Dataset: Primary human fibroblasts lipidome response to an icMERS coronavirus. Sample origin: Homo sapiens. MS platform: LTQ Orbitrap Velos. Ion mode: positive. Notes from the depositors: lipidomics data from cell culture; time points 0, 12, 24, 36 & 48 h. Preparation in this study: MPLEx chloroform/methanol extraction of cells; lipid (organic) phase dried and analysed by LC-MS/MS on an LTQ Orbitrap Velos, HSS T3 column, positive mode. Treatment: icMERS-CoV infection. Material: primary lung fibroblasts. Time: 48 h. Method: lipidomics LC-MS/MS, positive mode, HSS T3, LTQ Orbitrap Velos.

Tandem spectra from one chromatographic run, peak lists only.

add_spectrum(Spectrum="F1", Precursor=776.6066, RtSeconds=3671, ions=[(183.990, 1000), (185.000, 230), (186.049, 77), (385.310, 250), (390.310, 44), (392.287, 857), (591.618, 411), (635.717, 108), (651.687, 123), (652.682, 209), (653.670, 35), (732.855, 41), (733.596, 503), (758.614, 133)])

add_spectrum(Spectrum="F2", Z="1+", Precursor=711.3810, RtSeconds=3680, ions=[(319.304, 247), (337.336, 1000), (340.006, 242), (563.742, 49), (564.618, 471), (565.727, 137), (585.679, 41), (586.637, 365), (587.714, 128), (666.630, 43), (693.026, 44), (694.275, 677)])

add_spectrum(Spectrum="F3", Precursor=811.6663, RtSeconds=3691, ions=[(184.037, 1000), (627.685, 66), (628.663, 41), (751.615, 457), (752.646, 259), (793.772, 307)])

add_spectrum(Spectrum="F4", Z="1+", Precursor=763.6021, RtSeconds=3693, ions=[(125.000, 32), (184.073, 1000), (185.077, 217), (186.077, 98), (294.315, 154), (295.318, 150)])

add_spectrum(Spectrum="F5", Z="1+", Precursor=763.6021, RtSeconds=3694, ions=[(184.038, 1000), (185.038, 247), (186.047, 93), (294.295, 38), (295.368, 36)])

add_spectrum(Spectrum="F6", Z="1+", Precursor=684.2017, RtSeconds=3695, ions=[(147.066, 61), (149.045, 349), (167.055, 59), (207.032, 70), (221.084, 493), (223.064, 80), (225.043, 347), (239.095, 181), (266.999, 67), (281.051, 191), (285.009, 222), (295.103, 40), (299.062, 173), (324.986, 35), (341.018, 1000), (355.070, 756), (359.028, 972), (400.984, 176), (415.036, 38), (418.995, 67), (429.088, 459), (475.003, 91)])

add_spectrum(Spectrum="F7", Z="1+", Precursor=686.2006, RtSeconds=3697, ions=[(149.045, 662), (221.084, 732), (222.085, 164), (223.080, 253), (225.043, 547), (226.043, 142), (227.039, 155), (239.095, 254), (281.051, 209), (283.048, 138), (285.009, 313), (286.010, 155), (287.007, 168), (299.062, 197), (341.017, 932), (342.018, 512), (343.015, 959), (355.070, 654), (356.070, 346), (357.067, 670), (359.028, 953), (360.029, 517), (361.026, 1000), (400.985, 124), (402.982, 223), (429.088, 219), (430.089, 168), (431.087, 430)])

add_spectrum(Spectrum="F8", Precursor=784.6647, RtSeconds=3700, ions=[(146.982, 237), (184.073, 1000), (264.268, 42), (579.534, 123), (601.516, 209), (725.508, 148)])

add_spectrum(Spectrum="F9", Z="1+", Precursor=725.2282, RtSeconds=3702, ions=[(95.085, 97), (102.140, 74), (103.996, 55), (146.982, 890), (171.180, 64), (184.073, 1000), (185.077, 440), (186.078, 691), (187.080, 141), (257.964, 61), (338.795, 58), (542.488, 259), (607.657, 67), (611.420, 57), (636.075, 61), (645.315, 68), (717.916, 61)])

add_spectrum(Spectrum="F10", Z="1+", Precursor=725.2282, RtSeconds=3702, ions=[(183.952, 74), (186.024, 52), (361.323, 121), (362.340, 65), (364.331, 396), (365.256, 136), (578.716, 37), (579.604, 101), (600.606, 224), (601.607, 1000), (627.615, 136), (666.670, 242), (681.509, 74), (682.609, 36), (706.616, 52), (707.642, 87)])

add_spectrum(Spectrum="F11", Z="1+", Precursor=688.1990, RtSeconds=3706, ions=[(149.045, 562), (151.041, 229), (221.084, 419), (223.079, 320), (225.043, 370), (226.042, 152), (227.039, 326), (287.006, 229), (301.058, 157), (341.017, 332), (342.018, 316), (343.015, 869), (344.016, 377), (345.013, 441), (355.070, 160), (356.070, 162), (357.067, 596), (358.067, 246), (359.034, 287), (359.058, 295), (360.029, 301), (361.026, 1000), (362.027, 353), (363.023, 428), (402.982, 175), (431.086, 254), (432.087, 192), (433.084, 250)])

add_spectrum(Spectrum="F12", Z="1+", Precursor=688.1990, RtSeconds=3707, ions=[(223.103, 44), (295.314, 30), (297.225, 34), (339.295, 70), (341.152, 55), (342.146, 63), (343.108, 125), (344.039, 70), (345.132, 61), (355.137, 75), (356.148, 94), (357.110, 195), (358.150, 108), (359.192, 136), (361.012, 66), (389.480, 94), (429.156, 120), (430.185, 240), (431.184, 1000), (432.185, 571), (433.171, 896), (447.325, 31), (653.713, 126), (670.056, 41), (670.904, 140), (671.734, 700)])

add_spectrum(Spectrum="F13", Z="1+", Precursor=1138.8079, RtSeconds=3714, ions=[(632.724, 129), (633.787, 251), (634.759, 267), (651.733, 49), (652.779, 58), (795.814, 39), (796.846, 56), (958.834, 99), (976.821, 109), (1120.899, 1000)])

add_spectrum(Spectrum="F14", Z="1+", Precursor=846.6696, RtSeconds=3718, ions=[(184.038, 157), (661.751, 1000), (705.698, 86), (723.664, 50), (786.847, 41), (787.726, 362), (788.716, 335), (803.737, 80), (828.972, 47)])

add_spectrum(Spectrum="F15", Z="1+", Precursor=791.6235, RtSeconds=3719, ions=[(125.000, 73), (184.073, 1000), (185.077, 283), (186.078, 172)])

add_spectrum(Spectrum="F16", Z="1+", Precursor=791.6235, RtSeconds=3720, ions=[(184.000, 1000), (184.997, 257), (185.999, 143)])

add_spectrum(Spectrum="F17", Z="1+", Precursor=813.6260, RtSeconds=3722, ions=[(184.022, 1000), (185.015, 100), (629.658, 73), (752.757, 85), (753.683, 544), (754.685, 130), (794.840, 48), (795.845, 39)])

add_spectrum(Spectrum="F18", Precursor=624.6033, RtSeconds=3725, ions=[(147.066, 54), (149.045, 307), (167.055, 48), (207.032, 108), (209.011, 31), (221.084, 1000), (225.043, 491), (239.095, 392), (281.051, 241), (295.103, 625), (299.062, 212), (313.113, 66), (355.070, 83), (369.122, 273)])

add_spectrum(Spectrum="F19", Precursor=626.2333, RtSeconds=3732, ions=[(147.065, 117), (149.045, 612), (150.044, 63), (151.042, 117), (167.055, 112), (207.032, 163), (208.033, 52), (209.013, 64), (209.027, 61), (221.084, 1000), (222.085, 277), (223.081, 389), (225.043, 795), (226.043, 226), (227.039, 320), (239.095, 406), (240.095, 94), (241.091, 161), (281.051, 230), (282.051, 115), (283.048, 168), (295.102, 156), (296.103, 77), (297.101, 141), (299.062, 203), (300.062, 74), (301.059, 178), (357.067, 65)])

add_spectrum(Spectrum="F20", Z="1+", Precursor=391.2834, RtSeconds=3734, ions=[(71.053, 130), (113.008, 292), (148.973, 972), (166.955, 191), (261.065, 142), (279.117, 1000), (294.301, 126), (373.434, 44)])

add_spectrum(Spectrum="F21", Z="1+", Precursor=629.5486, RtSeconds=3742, ions=[(215.176, 31), (262.291, 531), (263.298, 128), (264.286, 350), (265.295, 114), (280.292, 56), (281.305, 31), (282.341, 37), (287.350, 32), (295.254, 42), (313.317, 160), (341.377, 39), (342.379, 60), (387.386, 172), (389.404, 242), (598.745, 118), (599.752, 112), (610.752, 949), (611.719, 1000), (612.322, 49)])

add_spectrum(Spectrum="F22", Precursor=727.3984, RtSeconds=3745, ions=[(333.336, 222), (334.383, 122), (335.366, 168), (340.048, 201), (340.998, 118), (342.003, 180), (350.424, 33), (351.381, 1000), (352.394, 537), (353.392, 708), (602.636, 51), (667.576, 43), (683.572, 32), (709.221, 197), (710.387, 942)])

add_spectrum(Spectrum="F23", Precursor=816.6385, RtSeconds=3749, ions=[(184.015, 1000), (185.007, 277), (186.029, 83), (631.701, 78), (757.675, 280), (798.836, 45)])

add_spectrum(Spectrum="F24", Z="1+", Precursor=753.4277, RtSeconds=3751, ions=[(164.029, 33), (361.284, 127), (362.342, 115), (364.382, 98), (365.312, 54), (389.298, 33), (392.328, 558), (393.330, 376), (414.286, 119), (415.291, 36), (441.320, 34), (459.346, 37), (589.721, 36), (606.714, 93), (611.626, 43), (612.609, 103), (627.671, 69), (628.619, 845), (629.647, 388), (693.586, 45), (694.557, 84), (709.615, 1000), (710.618, 751), (734.665, 96), (735.670, 132)])

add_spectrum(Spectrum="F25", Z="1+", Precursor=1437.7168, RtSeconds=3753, ions=[(605.728, 523), (649.840, 665), (703.776, 305), (706.814, 417), (707.790, 452), (731.441, 324), (751.934, 357), (785.636, 574), (800.797, 633), (809.663, 408), (811.910, 765), (836.394, 284), (863.600, 695), (870.535, 555), (886.807, 290), (898.283, 269), (1059.032, 318), (1125.976, 391), (1127.279, 1000), (1154.196, 342), (1183.140, 532), (1223.669, 331), (1349.247, 268), (1362.486, 543), (1378.094, 869), (1379.251, 435), (1419.355, 567), (1420.338, 455)])

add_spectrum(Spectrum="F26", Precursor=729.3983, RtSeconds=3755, ions=[(181.107, 48), (183.091, 31), (193.120, 38), (253.001, 33), (340.418, 36), (342.127, 282), (343.130, 79), (344.139, 48), (350.891, 92), (352.383, 447), (353.423, 1000), (354.429, 61), (389.169, 52), (390.403, 177), (393.168, 53), (416.676, 41), (559.509, 75), (566.675, 44), (631.461, 33), (669.685, 257), (670.565, 68), (671.268, 57), (685.633, 136), (694.268, 108), (710.877, 160), (711.971, 428), (712.595, 396), (720.782, 101)])

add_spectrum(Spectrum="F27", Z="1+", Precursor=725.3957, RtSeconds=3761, ions=[(333.344, 238), (339.997, 235), (351.363, 1000), (707.194, 67), (708.356, 468)])

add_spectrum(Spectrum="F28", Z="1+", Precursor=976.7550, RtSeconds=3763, ions=[(632.745, 106), (633.794, 205), (634.740, 378), (651.706, 32), (652.735, 79), (796.796, 36), (958.824, 1000)])

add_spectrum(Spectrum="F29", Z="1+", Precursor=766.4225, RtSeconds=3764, ions=[(125.000, 74), (146.982, 63), (184.073, 1000), (185.077, 256), (186.077, 227), (187.081, 36), (264.269, 71)])

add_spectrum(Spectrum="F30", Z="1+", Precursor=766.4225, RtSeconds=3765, ions=[(184.022, 682), (184.955, 217), (186.025, 204), (264.267, 111), (378.350, 98), (389.283, 90), (406.359, 104), (561.607, 35), (583.588, 30), (586.794, 118), (604.689, 45), (625.638, 741), (641.786, 32), (668.656, 169), (707.622, 1000), (708.630, 34), (723.730, 148), (748.931, 96), (749.737, 110)])

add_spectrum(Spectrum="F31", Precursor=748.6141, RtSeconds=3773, ions=[(184.038, 1000), (185.031, 203), (186.045, 67), (364.336, 37), (607.727, 184)])

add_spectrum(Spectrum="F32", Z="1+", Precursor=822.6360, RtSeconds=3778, ions=[(184.014, 1000), (639.717, 36), (681.726, 104), (762.691, 235), (763.712, 373), (779.717, 124)])

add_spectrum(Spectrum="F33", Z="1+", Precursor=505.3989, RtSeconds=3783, ions=[(95.085, 923), (97.101, 636), (98.006, 293), (109.101, 989), (111.116, 551), (123.117, 891), (137.132, 909), (148.109, 348), (151.148, 663), (163.015, 353), (233.749, 257), (233.799, 341), (277.000, 316), (281.223, 265), (323.106, 301), (333.279, 362), (360.735, 326), (446.271, 1000), (447.290, 771), (465.777, 320)])

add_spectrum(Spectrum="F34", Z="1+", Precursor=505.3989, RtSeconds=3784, ions=[(123.099, 50), (135.128, 60), (137.088, 34), (151.186, 79), (179.192, 64), (193.175, 46), (235.270, 98), (282.284, 41), (283.317, 49), (338.242, 30), (354.395, 33), (375.240, 69), (378.194, 38), (381.655, 30), (393.478, 74), (444.703, 42), (446.508, 181), (447.494, 195), (448.392, 47), (459.492, 41), (461.484, 40), (473.706, 96), (486.789, 130), (487.596, 1000), (488.572, 352), (497.058, 114)])

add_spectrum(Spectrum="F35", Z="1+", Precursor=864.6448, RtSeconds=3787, ions=[(184.013, 1000), (580.377, 45), (657.855, 32), (679.727, 37), (681.803, 34), (723.673, 56), (747.780, 68), (782.719, 67), (804.634, 41), (805.710, 203)])

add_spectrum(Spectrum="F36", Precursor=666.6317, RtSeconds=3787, ions=[(264.268, 175), (265.252, 47), (282.279, 269), (300.289, 280), (318.300, 149), (349.346, 35), (630.617, 129), (648.627, 1000), (666.639, 86)])

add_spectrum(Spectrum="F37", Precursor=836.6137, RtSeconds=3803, ions=[(146.982, 372), (184.073, 1000), (631.565, 209), (652.598, 43), (653.543, 569), (653.630, 76), (776.593, 30), (777.526, 258), (777.649, 50), (836.604, 176)])

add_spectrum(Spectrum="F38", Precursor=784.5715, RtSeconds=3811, ions=[(146.982, 328), (184.073, 1000), (391.320, 58), (392.324, 106), (393.327, 79), (579.534, 171), (600.502, 33), (601.516, 302), (643.602, 55), (725.507, 233), (784.581, 157)])

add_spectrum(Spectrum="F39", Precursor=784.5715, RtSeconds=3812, ions=[(183.989, 133), (391.410, 44), (392.352, 226), (393.354, 222), (394.346, 95), (601.634, 146), (643.685, 354), (724.673, 195), (725.617, 1000), (766.744, 41)])

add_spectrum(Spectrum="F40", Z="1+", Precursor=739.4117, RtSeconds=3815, ions=[(340.018, 261), (347.366, 331), (365.388, 1000), (614.917, 32), (615.675, 33), (720.670, 31), (721.785, 147), (722.474, 345)])

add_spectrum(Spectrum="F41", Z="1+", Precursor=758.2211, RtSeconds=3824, ions=[(125.000, 62), (147.066, 106), (149.045, 576), (167.055, 92), (184.073, 1000), (207.032, 55), (221.084, 291), (225.043, 278), (239.095, 124), (266.998, 57), (281.051, 566), (285.010, 171), (299.062, 530), (324.986, 61), (326.966, 105), (341.017, 367), (344.976, 223), (355.070, 119), (359.028, 387), (400.983, 42), (415.036, 133)])

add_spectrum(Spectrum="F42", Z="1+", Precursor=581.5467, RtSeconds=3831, ions=[(137.012, 32), (239.229, 218), (240.225, 119), (257.240, 52), (267.260, 137), (268.290, 115), (313.320, 659), (563.634, 1000)])

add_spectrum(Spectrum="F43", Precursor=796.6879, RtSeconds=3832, ions=[(184.057, 115), (264.322, 488), (265.318, 362), (266.302, 43), (603.802, 43), (614.847, 197), (615.798, 1000), (616.763, 400), (617.793, 150), (618.804, 65), (632.838, 58), (633.812, 280), (634.772, 112)])

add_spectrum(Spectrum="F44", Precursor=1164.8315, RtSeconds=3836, ions=[(484.081, 163), (504.923, 101), (532.545, 89), (559.669, 166), (563.325, 99), (622.568, 132), (660.905, 498), (749.001, 97), (749.678, 319), (780.830, 67), (810.682, 185), (813.265, 227), (816.646, 82), (854.904, 140), (862.468, 291), (879.707, 98), (882.861, 122), (907.996, 110), (967.884, 120), (985.540, 200), (1064.873, 385), (1104.968, 214), (1105.716, 75), (1122.401, 76), (1124.122, 134), (1129.527, 106), (1146.927, 1000), (1156.036, 262)])

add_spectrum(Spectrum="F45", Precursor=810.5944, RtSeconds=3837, ions=[(184.027, 46), (627.677, 163), (750.847, 597), (751.629, 1000)])

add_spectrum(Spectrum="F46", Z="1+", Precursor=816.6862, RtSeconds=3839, ions=[(183.985, 1000), (184.953, 299), (185.990, 178), (631.745, 42), (675.692, 35), (757.583, 166), (798.781, 240)])

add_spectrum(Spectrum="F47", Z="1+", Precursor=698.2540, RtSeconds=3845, ions=[(147.066, 93), (149.045, 515), (167.055, 89), (207.032, 135), (209.011, 51), (221.084, 1000), (225.043, 699), (239.095, 387), (281.051, 391), (295.103, 351), (299.062, 342), (313.113, 42), (355.070, 96), (369.121, 146)])

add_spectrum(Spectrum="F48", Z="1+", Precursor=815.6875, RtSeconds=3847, ions=[(184.055, 1000), (185.032, 238), (186.038, 64), (797.813, 229)])

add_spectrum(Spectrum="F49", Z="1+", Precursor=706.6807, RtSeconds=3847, ions=[(183.993, 688), (565.702, 168), (579.424, 111), (580.455, 138), (630.672, 733), (648.737, 1000), (649.788, 34), (671.665, 35), (687.950, 30), (688.794, 128), (689.773, 53)])

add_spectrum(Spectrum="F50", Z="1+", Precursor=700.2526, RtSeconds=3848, ions=[(147.065, 122), (149.045, 672), (150.044, 87), (151.041, 130), (167.055, 109), (207.032, 160), (221.084, 1000), (222.085, 264), (223.081, 319), (225.043, 726), (226.043, 200), (227.039, 257), (239.095, 386), (240.095, 112), (241.091, 126), (281.051, 310), (282.051, 120), (283.048, 168), (295.103, 259), (296.104, 101), (297.100, 151), (299.062, 279), (300.062, 110), (301.059, 186), (357.066, 58), (369.121, 72), (370.122, 53), (371.120, 99)])

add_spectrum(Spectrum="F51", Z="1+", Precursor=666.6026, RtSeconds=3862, ions=[(291.321, 43), (339.335, 51), (341.344, 747), (365.340, 499), (609.882, 32), (610.659, 90), (631.658, 1000), (648.714, 315), (649.768, 434)])
